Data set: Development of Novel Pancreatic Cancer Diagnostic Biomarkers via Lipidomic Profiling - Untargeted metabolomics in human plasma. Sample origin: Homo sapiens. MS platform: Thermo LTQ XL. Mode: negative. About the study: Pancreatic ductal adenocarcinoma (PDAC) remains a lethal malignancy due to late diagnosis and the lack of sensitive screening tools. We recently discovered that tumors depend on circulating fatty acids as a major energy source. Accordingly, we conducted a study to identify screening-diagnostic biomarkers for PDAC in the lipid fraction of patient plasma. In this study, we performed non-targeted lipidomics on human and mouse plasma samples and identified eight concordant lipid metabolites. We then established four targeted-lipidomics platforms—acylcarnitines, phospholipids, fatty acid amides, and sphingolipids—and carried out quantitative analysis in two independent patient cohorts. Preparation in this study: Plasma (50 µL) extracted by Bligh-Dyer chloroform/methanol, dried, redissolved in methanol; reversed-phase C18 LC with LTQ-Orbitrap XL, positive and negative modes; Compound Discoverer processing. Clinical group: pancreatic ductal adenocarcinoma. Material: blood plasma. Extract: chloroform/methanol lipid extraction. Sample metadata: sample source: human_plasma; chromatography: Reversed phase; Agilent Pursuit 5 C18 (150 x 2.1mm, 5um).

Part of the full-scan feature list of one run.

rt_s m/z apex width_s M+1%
7 157.0 4.6e4 6 -
12 155.0 4.9e4 4 -
17 91.0 7.9e5 2 -
17 89.0 6.5e4 16 -
18 169.0 5.6e4 23 -
21 170.9 1.5e5 26 -
32 157.0 5.0e4 10 -
43 91.0 1.4e6 4 -
43 141.0 3.7e5 3 -
44 187.1 8.1e4 6 -
49 187.1 6.8e4 9 -
51 145.1 6.2e4 6 -
55 201.1 5.5e4 4 -
55 187.1 6.9e4 11 -
55 250.1 5.4e4 9 -
57 91.0 1.5e6 3 -
58 89.0 7.1e4 39 -
58 201.1 5.8e4 3 -
59 187.1 7.2e4 4 -
62 162.9 4.1e5 7 -
62 197.8 2.5e5 2 -
62 195.8 2.0e5 2 -
63 81.0 4.8e5 3 -
63 156.9 2.3e5 2 -
63 146.9 2.1e5 2 -
65 94.9 1.2e6 7 -
65 150.9 1.0e6 4 -
65 152.9 9.5e5 4 -
65 268.8 6.9e5 3 -
65 210.8 5.8e5 3 -
65 208.8 4.7e5 3 -
65 154.9 3.3e5 3 -
65 215.0 4.5e6 9 -
65 217.0 1.4e6 11 -
65 92.9 1.0e6 7 -
66 187.0 1.7e6 9 -
66 91.0 1.4e6 18 -
66 246.9 7.2e5 7 -
66 160.9 4.4e5 10 -
66 218.9 3.1e5 4 -
66 220.9 3.0e5 3 -
70 103.0 1.8e6 12 -
70 105.0 6.5e5 11 -
70 170.9 5.2e5 11 -
70 228.9 3.8e5 9 -
74 113.0 3.8e6 10 -
74 179.1 2.7e6 12 -
74 225.1 2.2e6 11 -
74 145.0 1.8e6 14 -
74 181.0 8.4e5 7 -
74 238.9 6.2e5 9 -
74 249.0 5.8e5 5 -
74 157.0 5.8e5 7 -
74 269.1 5.2e5 14 -
77 89.0 5.3e5 13 -
77 147.0 4.3e5 6 -
78 103.0 2.2e5 3 -
79 167.0 3.8e5 7 -
79 210.8 2.5e5 7 -
80 150.9 4.7e5 15 -
80 152.9 4.5e5 14 -
82 129.1 1.1e6 5 -
82 367.2 6.9e5 3 -
85 160.8 6.0e5 18 -
85 197.8 4.2e5 17 -
85 171.1 2.2e5 3 -
85 199.8 2.1e5 12 -
86 195.8 3.5e5 17 -
88 369.2 3.8e5 10 -
88 336.2 2.3e5 4 -
88 164.8 1.9e5 13 -
88 162.8 5.6e5 18 -
94 313.1 2.7e5 6 -
95 278.2 2.4e5 4 -
97 242.2 5.7e5 7 -
97 257.1 8.5e6 9 12
97 315.1 3.8e5 8 -
100 239.1 2.6e5 6 -
104 410.2 3.2e6 12 23
105 241.1 8.0e5 7 -
105 374.2 4.7e5 10 -
105 420.2 3.7e6 10 25
105 412.2 1.0e6 12 21
111 195.8 3.1e5 28 -
111 199.8 2.0e5 17 -
114 152.9 2.4e5 29 -
114 92.9 2.2e5 43 -
114 164.9 2.0e5 9 -
115 150.9 2.3e5 31 -
115 154.9 1.4e5 5 -
123 351.1 4.4e5 9 -
123 353.1 1.4e5 3 -
123 293.2 4.1e6 9 18
123 329.2 1.5e6 9 18
123 191.1 5.7e5 9 -
123 331.1 4.6e5 9 -
123 361.2 1.6e5 6 -
124 239.1 2.4e5 9 -
124 236.1 1.9e5 8 -
127 420.2 1.3e5 14 -
132 219.8 1.5e5 15 -
133 257.8 2.2e5 27 -
133 255.8 2.2e5 28 -
133 164.9 1.9e5 62 -
133 154.9 1.2e5 21 -
133 221.8 1.0e5 10 -
133 344.0 8.8e4 27 -
134 213.0 1.2e5 55 -
134 129.1 8.7e4 24 -
137 187.1 1.0e5 44 -
137 141.0 1.1e5 35 -
141 119.9 5.7e4 9 -
148 267.1 1.1e5 6 -
149 91.0 9.9e5 3 -
149 175.0 2.8e5 61 -
149 448.3 1.8e5 8 -
149 105.0 1.5e5 55 -
154 91.0 5.2e5 4 -
155 481.3 6.2e4 3 -
160 265.1 1.9e5 9 -
160 233.1 2.8e5 4 -
162 91.0 8.3e5 5 -
162 233.2 3.8e5 4 -
162 159.0 7.7e4 23 -
165 242.9 1.1e5 44 -
170 113.0 1.2e6 84 -
170 91.0 9.1e5 3 -
170 170.9 1.2e5 46 -
170 215.2 9.3e4 33 -
173 309.2 7.4e4 3 -
175 449.2 7.0e4 3 -
176 239.1 3.9e5 7 -
178 311.2 2.4e5 11 -
178 201.1 1.1e5 45 -
187 454.3 3.0e5 4 -
187 391.3 9.5e6 5 24
187 427.3 2.7e6 4 24
187 91.0 8.8e5 5 -
187 429.3 8.4e5 4 24
187 459.3 4.4e5 8 -
187 449.3 3.4e5 8 -
190 243.2 1.3e5 36 -
192 295.2 7.7e4 4 -
192 241.2 8.2e4 4 -
195 250.1 1.4e6 5 15
195 325.2 2.6e5 10 -
195 181.0 2.2e5 27 -
195 243.2 1.8e5 15 -
195 293.2 1.7e5 6 -
195 229.2 1.6e5 73 -
195 249.0 1.2e5 28 -
195 201.1 1.0e5 51 -
195 105.0 1.0e5 10 -
195 215.2 9.8e4 51 -
195 164.9 8.6e4 7 -
201 277.2 1.5e5 5 -
201 323.2 5.5e5 5 -
201 313.1 3.8e5 5 -
201 315.1 1.4e5 5 -
203 105.0 8.1e4 7 -
205 297.2 3.1e5 6 -
206 321.2 2.7e5 7 -
206 339.2 2.3e5 9 -
210 243.2 1.7e5 30 -
211 449.3 6.5e4 2 -
213 512.3 3.8e5 6 23
214 91.0 4.8e5 3 -
214 257.2 2.3e5 55 -
214 586.3 1.3e5 5 -
214 145.1 7.0e4 20 -
214 502.3 6.4e4 3 -
215 159.1 4.9e4 4 -
216 319.2 2.4e5 5 -
218 271.2 2.7e5 46 -
218 187.1 1.3e5 51 -
220 378.2 1.2e5 5 -
222 538.3 5.2e5 6 27
222 473.3 4.4e5 5 27
222 269.2 8.4e4 20 -
225 249.1 3.0e5 5 -
228 612.3 9.5e4 3 -
228 524.3 2.0e5 5 -
229 588.3 3.3e5 5 31
229 349.2 2.2e5 5 -
229 526.3 9.5e4 3 -
231 500.3 3.4e5 5 24
231 285.2 2.7e5 32 -
231 564.3 9.1e5 5 28
232 476.3 3.0e5 5 -
232 311.3 7.2e4 12 -
233 159.1 6.4e4 10 -
236 379.2 1.6e5 4 -
239 321.2 1.3e5 2 -
239 173.1 1.8e5 111 -
240 566.3 9.4e4 3 -
240 590.3 9.0e4 3 -
243 540.3 3.1e6 6 27
245 452.3 2.5e5 5 20
245 530.3 1.3e5 13 -
247 383.2 9.9e4 5 -
